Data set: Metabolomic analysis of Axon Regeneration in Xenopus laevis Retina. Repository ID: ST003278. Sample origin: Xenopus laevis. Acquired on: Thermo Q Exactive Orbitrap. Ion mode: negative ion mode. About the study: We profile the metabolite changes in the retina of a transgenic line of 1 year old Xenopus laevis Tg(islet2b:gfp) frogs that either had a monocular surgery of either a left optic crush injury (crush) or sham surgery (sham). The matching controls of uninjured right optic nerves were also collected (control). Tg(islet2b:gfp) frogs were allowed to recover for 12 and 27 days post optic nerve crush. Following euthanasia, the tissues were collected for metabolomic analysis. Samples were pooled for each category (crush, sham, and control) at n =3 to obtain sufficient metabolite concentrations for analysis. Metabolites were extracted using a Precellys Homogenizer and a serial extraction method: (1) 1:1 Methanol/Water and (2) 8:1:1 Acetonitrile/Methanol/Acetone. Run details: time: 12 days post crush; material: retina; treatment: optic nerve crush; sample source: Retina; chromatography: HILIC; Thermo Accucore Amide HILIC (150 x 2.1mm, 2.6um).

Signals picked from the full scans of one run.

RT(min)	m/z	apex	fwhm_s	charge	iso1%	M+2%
2.91	195.804	4.6e3	7	-	-	-
2.92	136.034	6.0e3	21	-	-	-
2.92	172.147	4.0e3	18	-	-	-
2.92	131.989	3.9e3	38	-	-	-
2.92	112.996	3.4e3	19	-	-	-
2.92	247.790	2.9e3	10	-	-	-
2.94	180.972	4.3e4	10	-	-	-
2.94	189.857	2.6e4	4	-	-	-
2.94	102.956	1.6e4	5	-	-	-
2.94	387.078	7.5e3	12	-	-	-
2.94	339.200	6.1e3	13	-	-	-
2.94	104.953	5.9e3	12	-	-	-
2.94	264.935	5.1e3	17	-	-	-
2.94	170.943	5.0e3	7	-	-	-
2.94	789.485	4.4e3	12	-	-	-
2.94	92.927	3.6e3	5	-	-	-
2.94	118.930	3.3e3	8	-	-	-
2.96	107.993	4.5e4	6	-	-	-
2.96	137.008	2.8e4	8	-	-	-
2.96	197.802	2.4e4	10	-	-	-
2.96	112.982	2.4e4	13	-	-	-
2.96	294.982	2.0e4	107	-	-	-
2.96	126.935	1.8e4	24	-	-	-
2.96	153.991	1.6e4	20	-	-	-
2.96	284.081	1.1e4	10	-	-	-
2.96	270.065	1.0e4	10	-	-	-
2.96	362.970	9.6e3	42	-	-	-
2.96	135.019	9.5e3	26	-	-	-
2.96	202.802	9.5e3	5	-	-	-
2.96	382.164	8.9e3	9	-	-	-
2.96	89.023	7.9e3	6	-	-	-
2.96	486.068	6.4e3	9	-	-	-
2.96	218.087	6.3e3	9	-	-	-
2.96	117.019	5.2e3	5	-	-	-
2.96	130.991	5.2e3	28	-	-	-
2.96	484.264	3.8e3	7	-	-	-
2.96	90.009	3.4e3	16	-	-	-
2.98	344.979	3.1e4	107	-	-	-
2.98	258.985	1.7e4	91	-	-	-
2.98	312.973	1.3e4	40	-	-	-
2.98	498.280	5.0e3	17	-	-	-
2.98	438.244	4.7e3	27	-	-	-
2.98	162.840	4.2e3	6	-	-	-
2.98	230.986	3.5e3	32	-	-	-
2.99	224.983	4.0e3	34	-	-	-
2.99	536.065	3.2e3	29	-	-	-
3.03	189.858	6.4e4	12	-	-	-
3.03	168.989	3.5e4	88	-	-	-
3.03	222.830	1.8e4	7	-	-	-
3.03	273.827	1.0e4	12	-	-	-
3.03	214.880	9.6e3	8	-	-	-
3.03	172.064	7.1e3	7	-	-	-
3.03	180.878	6.2e3	13	-	-	-
3.03	124.954	5.2e3	8	-	-	-
3.03	217.865	4.9e3	16	-	-	-
3.03	163.985	4.5e3	77	-	-	-
3.03	191.930	4.2e3	18	-	-	-
3.03	141.867	3.5e3	9	-	-	-
3.03	165.836	2.8e3	22	-	-	-
3.05	235.926	4.1e4	14	-	-	-
3.05	224.827	1.7e4	10	-	-	-
3.05	225.897	9.4e3	8	-	-	-
3.05	288.088	8.4e3	9	-	-	-
3.05	180.812	8.0e3	7	-	-	-
3.05	218.103	7.0e3	7	-	-	-
3.05	209.004	6.8e3	53	-	-	-
3.05	245.989	6.4e3	27	-	-	-
3.05	207.918	5.5e3	27	-	-	-
3.05	226.801	5.3e3	7	-	-	-
3.05	226.824	5.2e3	6	-	-	-
3.05	468.078	4.9e3	15	-	-	-
3.05	87.720	4.5e3	17	-	-	-
3.05	172.098	4.4e3	16	-	-	-
3.05	297.153	4.0e3	31	-	-	-
3.05	195.818	3.0e3	10	-	-	-
3.05	87.719	3.0e3	34	-	-	-
3.05	170.071	2.9e3	10	-	-	-
3.05	210.884	2.9e3	8	-	-	-
3.08	172.083	6.0e4	17	-	-	-
3.08	257.053	5.5e4	16	-	-	-
3.08	381.160	5.4e4	12	-	-	-
3.08	128.959	5.2e4	9	-	-	-
3.08	180.972	5.0e4	3	-	-	-
3.08	107.993	4.7e4	15	-	-	-
3.08	300.097	4.4e4	9	-	-	-
3.08	220.814	3.8e4	10	-	-	-
3.08	209.833	2.8e4	12	-	-	-
3.08	118.013	2.8e4	22	-	-	-
3.08	418.081	2.6e4	25	1	20	-
3.08	195.806	2.5e4	5	-	-	-
3.08	102.956	2.3e4	4	-	-	-
3.08	197.813	2.1e4	6	-	-	-
3.08	383.158	1.8e4	9	-	-	-
3.08	110.999	1.6e4	18	-	-	-
3.08	105.959	1.4e4	8	-	-	-
3.08	311.169	1.4e4	9	-	-	-
3.08	325.185	1.4e4	10	-	-	-
3.08	221.852	1.3e4	10	-	-	-
3.08	195.815	1.3e4	13	-	-	-
3.08	368.084	1.3e4	23	-	-	-
3.08	197.814	1.1e4	4	-	-	-
3.08	121.003	1.0e4	21	-	-	-
3.08	275.824	1.0e4	13	-	-	-
3.08	436.072	1.0e4	10	-	-	-
3.08	346.187	8.7e3	17	-	-	-
3.08	384.936	8.4e3	10	-	-	-
3.08	286.089	8.3e3	17	-	-	-
3.08	162.835	8.0e3	14	-	-	-
3.08	107.985	7.3e3	21	-	-	-
3.08	160.838	7.1e3	6	-	-	-
3.08	195.816	6.8e3	16	-	-	-
3.08	245.793	6.7e3	6	-	-	-
3.08	233.112	6.7e3	10	-	-	-
3.08	315.116	5.2e3	7	-	-	-
3.08	199.811	5.1e3	6	-	-	-
3.08	277.821	4.0e3	8	-	-	-
3.08	149.010	3.9e3	34	-	-	-
3.08	87.007	3.5e3	16	-	-	-
3.08	109.982	3.4e3	13	-	-	-
3.08	211.830	3.1e3	20	-	-	-
3.08	130.929	2.9e3	24	-	-	-
3.10	105.018	3.8e4	5	-	-	-
3.10	203.799	3.1e4	16	-	-	-
3.10	118.004	1.4e4	58	-	-	-
3.10	222.811	1.1e4	10	-	-	-
3.10	130.956	8.6e3	6	-	-	-
3.10	518.075	7.0e3	13	-	-	-
3.10	179.841	6.0e3	12	-	-	-
3.10	789.466	5.7e3	10	-	-	-
3.10	243.796	5.2e3	22	-	-	-
3.13	68.994	5.6e4	6	-	-	-
3.13	164.004	2.7e4	7	-	-	-
3.13	169.873	8.2e3	15	-	-	-
3.13	300.031	7.8e3	13	-	-	-
3.13	150.941	5.1e3	28	-	-	-
3.13	423.208	5.1e3	7	-	-	-
3.13	167.931	4.7e3	9	-	-	-
3.13	117.055	3.8e3	16	-	-	-
3.13	148.949	3.2e3	8	-	-	-
3.13	182.900	3.0e3	13	-	-	-
3.15	136.861	6.1e4	20	-	-	-
3.15	156.056	4.8e4	6	1	9	-
3.15	180.972	4.3e4	5	-	-	-
3.15	260.141	4.0e4	16	-	-	-
3.15	157.872	3.9e4	10	-	-	-
3.15	189.931	3.4e4	12	-	-	-
3.15	300.097	3.3e4	6	-	-	-
3.15	314.113	3.2e4	12	-	-	-
3.15	138.859	3.1e4	8	-	-	-
3.15	157.870	2.6e4	10	-	-	-
3.15	248.961	2.6e4	5	-	-	-
3.15	259.816	2.3e4	12	-	-	-
3.15	125.899	2.1e4	20	-	-	-
3.15	228.994	2.1e4	32	-	-	-
3.15	159.869	1.8e4	12	-	-	-
3.15	129.975	1.7e4	5	-	-	-
3.15	250.112	1.7e4	24	1	13	28
3.15	316.948	1.7e4	4	-	-	-
3.15	114.016	1.5e4	19	-	-	-
3.15	128.932	1.4e4	22	-	-	-
3.15	219.091	1.4e4	19	-	-	-
3.15	287.078	1.3e4	12	-	-	-
3.15	179.902	1.3e4	12	-	-	-
3.15	263.115	1.2e4	5	-	-	-
3.15	321.103	1.2e4	8	-	-	-
3.15	219.855	1.1e4	10	-	-	-
3.15	249.099	1.0e4	12	-	-	-
3.15	135.075	9.8e3	7	-	-	-
3.15	127.896	9.7e3	13	-	-	-
3.15	329.131	8.3e3	23	-	-	-
3.15	432.097	8.2e3	12	-	-	-
3.15	224.803	7.6e3	6	-	-	-
3.15	115.003	7.5e3	9	-	-	-
3.15	181.837	7.3e3	15	-	-	-
3.15	337.081	7.2e3	12	-	-	-
3.15	91.010	6.3e3	8	-	-	-
3.15	253.827	6.2e3	23	-	-	-
3.15	238.932	6.2e3	13	-	-	-
3.15	138.019	6.1e3	6	-	-	-
3.15	922.561	5.5e3	13	-	-	-
3.15	258.819	5.2e3	15	-	-	-
3.15	159.007	5.0e3	7	-	-	-
3.15	299.866	4.9e3	5	-	-	-
3.15	91.025	4.8e3	8	-	-	-
3.15	161.849	4.5e3	9	-	-	-
3.15	419.221	4.4e3	30	-	-	-
3.15	145.050	4.4e3	25	-	-	-
3.15	87.720	4.2e3	19	-	-	-
3.15	308.171	3.9e3	16	-	-	-
3.15	227.130	3.9e3	12	-	-	-
3.15	121.912	3.8e3	9	-	-	-
3.15	87.718	3.7e3	25	-	-	-
3.15	148.906	3.6e3	5	-	-	-
3.15	201.116	3.4e3	17	-	-	-
3.15	509.289	3.2e3	6	-	-	-
3.15	175.980	2.9e3	8	-	-	-
3.15	223.002	2.8e3	12	-	-	-
3.17	391.189	5.8e4	16	1	25	-
3.17	232.109	3.8e4	20	-	-	-
3.17	345.184	3.5e4	18	-	-	-
3.17	246.125	3.4e4	19	-	-	-
3.17	191.000	2.1e4	20	-	-	-
3.17	182.988	1.7e4	18	-	-	-
3.17	222.080	1.6e4	24	-	-	-
3.17	318.087	1.0e4	15	-	-	-
3.17	227.794	1.0e4	5	-	-	-
3.17	382.164	9.6e3	12	-	-	-
3.17	293.089	9.0e3	8	-	-	-
3.17	145.941	8.5e3	8	-	-	-
3.17	196.946	8.5e3	13	-	-	-
3.17	177.844	7.0e3	13	-	-	-
3.17	287.152	6.9e3	19	-	-	-
3.17	131.035	6.5e3	19	-	-	-
3.17	209.061	6.2e3	20	-	-	-
3.17	433.236	5.8e3	31	-	-	-
3.17	257.047	5.6e3	12	-	-	-
3.17	128.877	5.1e3	12	-	-	-
3.17	195.050	5.1e3	18	-	-	-
3.17	179.840	4.9e3	30	-	-	-
3.17	113.016	3.4e3	14	-	-	-
3.17	297.869	2.9e3	19	-	-	-
3.17	165.902	2.9e3	6	-	-	-
3.17	261.813	2.8e3	15	-	-	-
3.19	91.005	2.0e4	4	-	-	-
3.19	91.006	9.9e3	6	-	-	-
3.19	91.026	9.8e3	8	-	-	-
3.19	90.979	6.4e3	6	-	-	-
3.19	197.963	4.5e3	22	-	-	-
3.19	197.031	4.4e3	20	-	-	-
3.19	91.011	4.2e3	10	-	-	-
3.24	138.859	3.4e4	12	-	-	-
3.24	172.092	2.0e4	10	-	-	-
3.24	197.803	1.6e4	17	-	-	-
3.24	137.008	1.5e4	6	-	-	-
3.24	92.007	1.3e4	16	-	-	-
3.24	172.094	1.0e4	8	-	-	-
3.24	75.007	7.0e3	23	-	-	-
3.24	247.128	6.7e3	20	-	-	-
3.24	185.022	6.4e3	8	-	-	-
3.24	234.988	6.4e3	12	-	-	-
3.24	261.144	6.4e3	16	-	-	-
3.24	214.021	5.5e3	8	-	-	-
3.24	144.056	4.6e3	17	-	-	-
3.24	850.561	4.6e3	10	-	-	-
3.24	232.931	3.4e3	15	-	-	-
3.24	268.182	3.4e3	17	-	-	-
3.24	172.047	3.0e3	13	-	-	-
3.29	68.994	4.7e4	7	-	-	-
3.29	172.084	4.2e4	8	-	-	-
3.31	139.001	1.7e4	5	-	-	-
3.31	878.592	3.5e3	16	-	-	-
3.31	87.724	3.3e3	9	-	-	-
3.31	87.726	2.9e3	7	-	-	-
3.33	164.835	6.4e4	3	-	-	-
3.34	84.950	5.6e4	8	-	-	-
3.40	139.001	1.9e4	7	-	-	-
3.40	135.970	1.9e4	12	-	-	-
3.40	98.906	4.7e3	10	-	-	-
3.40	776.546	3.4e3	13	-	-	-
3.40	169.833	2.7e3	13	-	-	-
3.43	180.972	5.5e4	5	-	-	-
3.43	316.948	2.0e4	5	-	-	-
3.43	129.975	1.8e4	6	-	-	-
3.43	102.956	1.1e4	12	-	-	-
3.43	182.896	1.1e4	14	-	-	-
3.43	104.953	6.7e3	15	-	-	-
3.43	146.965	6.5e3	10	-	-	-
3.43	100.904	3.0e3	17	-	-	-
3.45	138.859	6.0e4	10	-	-	-
3.45	172.084	5.6e4	9	-	-	-
3.45	174.094	5.3e4	27	-	-	-
3.45	189.857	3.8e4	4	-	-	-
3.45	170.870	3.6e4	7	-	-	-
3.45	231.931	3.3e4	6	-	-	-
3.45	187.106	2.8e4	23	-	-	-
3.45	159.869	2.1e4	15	-	-	-
3.45	146.938	2.1e4	10	-	-	-
3.45	155.970	2.0e4	18	-	-	-
3.45	137.008	2.0e4	4	-	-	-
3.45	136.909	1.0e4	7	-	-	-
3.45	392.193	9.8e3	20	-	-	-
3.45	264.136	9.6e3	13	-	-	-
3.45	132.869	9.0e3	6	-	-	-
3.45	172.110	8.7e3	4	-	-	-
3.45	126.880	8.3e3	8	-	-	-
3.45	204.944	8.2e3	13	-	-	-
3.45	188.932	7.1e3	5	-	-	-
3.45	128.877	5.5e3	16	-	-	-
3.45	169.873	5.2e3	15	-	-	-
3.45	233.112	4.8e3	26	-	-	-
3.45	245.793	4.7e3	13	-	-	-
3.45	257.047	4.5e3	12	-	-	-
3.45	159.979	4.4e3	9	-	-	-
3.45	124.954	4.3e3	12	-	-	-
3.45	108.934	4.3e3	9	-	-	-
3.45	272.062	4.3e3	10	-	-	-
3.45	150.941	3.8e3	9	-	-	-
3.45	87.721	3.6e3	18	-	-	-
3.47	178.880	1.1e4	19	-	-	-
3.47	286.072	5.9e3	15	-	-	-
3.47	199.799	5.8e3	19	-	-	-
3.47	253.827	5.8e3	18	-	-	-
3.47	258.916	4.7e3	14	-	-	-
3.47	804.577	4.3e3	16	-	-	-
3.47	117.055	3.5e3	9	-	-	-
3.48	91.012	6.4e3	12	-	-	-
3.50	189.857	5.4e4	14	-	-	-
3.50	128.959	5.0e4	13	-	-	-
3.50	189.931	4.9e4	18	-	-	-
3.50	391.189	4.8e4	26	-	-	-
3.50	248.960	4.5e4	4	-	-	-
3.50	156.056	4.2e4	17	1	13	-
3.50	180.899	4.1e4	12	-	-	-
3.50	157.870	3.7e4	25	-	-	-
3.50	178.815	3.4e4	23	-	-	-
3.50	300.097	3.0e4	10	-	-	-
3.50	176.817	2.5e4	23	-	-	-
3.50	172.867	2.3e4	12	-	-	-
3.50	126.935	2.0e4	37	-	-	-
3.50	239.760	2.0e4	10	-	-	-
3.50	161.842	1.8e4	10	-	-	-
3.50	142.896	1.7e4	28	-	-	-
3.50	220.814	1.7e4	15	-	-	-
3.50	384.936	1.1e4	4	-	-	-
3.50	222.830	1.0e4	14	-	-	-
3.50	118.930	9.2e3	8	-	-	-
3.50	180.813	8.6e3	7	-	-	-
3.50	180.812	8.4e3	13	-	-	-
3.50	191.855	8.3e3	20	-	-	-
3.50	264.935	8.0e3	20	-	-	-
3.50	261.144	7.6e3	7	-	-	-
3.50	119.946	6.8e3	12	-	-	-
3.50	309.958	6.7e3	13	-	-	-
3.50	171.870	6.0e3	10	-	-	-
3.50	192.051	6.0e3	37	-	-	-
3.50	181.899	6.0e3	19	-	-	-
3.50	144.893	5.5e3	24	-	-	-
3.50	256.822	5.5e3	12	-	-	-
3.50	275.824	5.4e3	14	-	-	-
3.50	265.851	5.4e3	25	-	-	-
3.50	152.925	5.3e3	12	-	-	-
3.50	163.846	5.2e3	12	-	-	-
3.50	179.841	5.1e3	9	-	-	-
3.50	195.817	4.9e3	13	-	-	-
3.50	236.081	4.8e3	7	-	-	-
3.50	302.029	4.7e3	22	-	-	-
3.50	261.813	4.5e3	19	-	-	-
3.50	214.880	4.2e3	12	-	-	-
3.50	157.063	4.0e3	5	-	-	-
3.50	268.182	3.8e3	9	-	-	-
3.50	299.866	3.5e3	17	-	-	-
3.50	789.486	3.5e3	23	-	-	-
3.50	230.007	3.4e3	13	-	-	-
3.50	223.002	3.3e3	12	-	-	-
3.50	210.884	2.9e3	26	-	-	-
3.50	226.824	2.9e3	19	-	-	-
3.50	246.805	2.8e3	12	-	-	-
3.52	68.994	5.5e4	9	-	-	-
3.52	218.088	6.3e3	12	-	-	-
3.52	87.720	4.7e3	13	-	-	-
3.52	165.836	3.6e3	28	-	-	-
3.52	87.715	3.5e3	8	-	-	-
3.52	213.802	3.3e3	17	-	-	-
3.54	187.860	6.5e4	7	-	-	-
3.54	144.991	4.3e4	21	-	-	-
3.54	197.802	1.9e4	9	-	-	-
3.54	173.108	5.3e3	14	-	-	-
3.54	167.836	2.9e3	48	-	-	-
3.55	172.083	6.5e4	15	-	-	-
3.55	139.001	2.0e4	14	-	-	-
3.55	164.004	1.4e4	9	-	-	-
3.55	224.827	1.2e4	12	-	-	-
3.55	180.878	5.0e3	10	-	-	-
3.55	419.221	4.5e3	14	-	-	-
3.55	177.865	4.1e3	29	-	-	-
3.55	174.955	3.9e3	27	-	-	-
3.55	223.849	3.9e3	26	-	-	-
3.55	113.989	3.0e3	23	-	-	-
3.55	197.889	3.0e3	19	-	-	-
3.61	789.473	3.9e3	17	-	-	-
3.61	190.997	3.5e3	26	-	-	-
3.64	172.083	6.3e4	12	-	-	-
3.64	300.097	1.8e4	8	-	-	-
3.64	227.794	1.2e4	19	-	-	-
3.64	135.075	1.1e4	25	-	-	-
3.64	218.088	7.4e3	7	-	-	-
3.64	206.789	3.3e3	8	-	-	-
3.64	126.921	3.2e3	20	-	-	-
3.68	187.860	6.5e4	10	-	-	-
3.68	180.972	6.4e4	4	-	-	-
3.68	196.811	5.9e4	7	1	6	-
3.68	189.931	4.7e4	3	-	-	-
3.68	135.970	4.5e4	12	-	-	-
3.68	248.960	4.2e4	5	-	-	-
3.68	107.993	3.9e4	19	-	-	-
3.68	259.816	3.3e4	22	-	-	-
3.68	158.846	3.0e4	23	-	-	-
3.68	159.869	2.5e4	13	-	-	-
3.68	197.803	2.4e4	21	-	-	-
3.68	94.980	2.3e4	4	-	-	-
